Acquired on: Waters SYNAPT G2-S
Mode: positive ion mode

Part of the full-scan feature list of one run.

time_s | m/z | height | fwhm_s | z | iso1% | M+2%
537 | 446.135 | 5.7e2 | 4 | - | - | -
537 | 981.272 | 8.2e2 | 2 | - | - | -
537 | 489.201 | 5.2e2 | 14 | - | - | -
538 | 1055.294 | 7.6e2 | 3 | - | - | -
538 | 395.192 | 7.3e2 | 4 | - | - | -
538 | 378.162 | 5.9e2 | 20 | - | - | -
538 | 480.214 | 4.9e2 | 3 | - | - | -
538 | 598.311 | 4.9e2 | 17 | - | - | -
538 | 686.186 | 4.8e2 | 1 | - | - | -
538 | 761.211 | 8.7e2 | 28 | - | - | -
538 | 457.223 | 5.6e2 | 2 | - | - | -
538 | 559.240 | 5.3e2 | 6 | - | - | -
538 | 557.225 | 4.7e2 | 2 | - | - | -
539 | 326.200 | 4.5e2 | 3 | - | - | -
539 | 984.260 | 4.9e2 | 5 | - | - | -
539 | 326.206 | 4.4e2 | 5 | - | - | -
539 | 1055.281 | 7.2e2 | 3 | - | - | -
539 | 461.199 | 8.8e2 | 11 | - | - | -
539 | 277.115 | 6.2e2 | 4 | - | - | -
539 | 581.285 | 6.2e2 | 3 | - | - | -
539 | 577.245 | 5.8e2 | 7 | - | - | -
539 | 439.213 | 6.0e2 | 39 | - | - | -
539 | 364.136 | 5.2e2 | 5 | - | - | -
540 | 280.114 | 7.8e2 | 2 | - | - | -
540 | 440.194 | 5.1e2 | 11 | - | - | -
540 | 528.193 | 4.6e2 | 9 | - | - | -
540 | 252.120 | 4.4e2 | 11 | - | - | -
540 | 375.093 | 8.1e2 | 18 | - | - | -
540 | 528.256 | 7.6e2 | 2 | - | - | -
540 | 381.074 | 5.8e2 | 10 | - | - | -
540 | 559.233 | 8.1e2 | 8 | - | - | -
540 | 1056.286 | 8.1e2 | 4 | - | - | -
540 | 418.162 | 6.8e2 | 3 | - | - | -
540 | 576.271 | 5.6e2 | 5 | - | - | -
540 | 444.172 | 5.0e2 | 7 | - | - | -
540 | 446.134 | 4.8e2 | 2 | - | - | -
541 | 537.254 | 5.5e2 | 5 | - | - | -
542 | 409.175 | 6.1e2 | 3 | 1 | 34 | -
542 | 324.152 | 5.4e2 | 5 | - | - | -
542 | 1054.291 | 6.9e2 | 10 | - | - | -
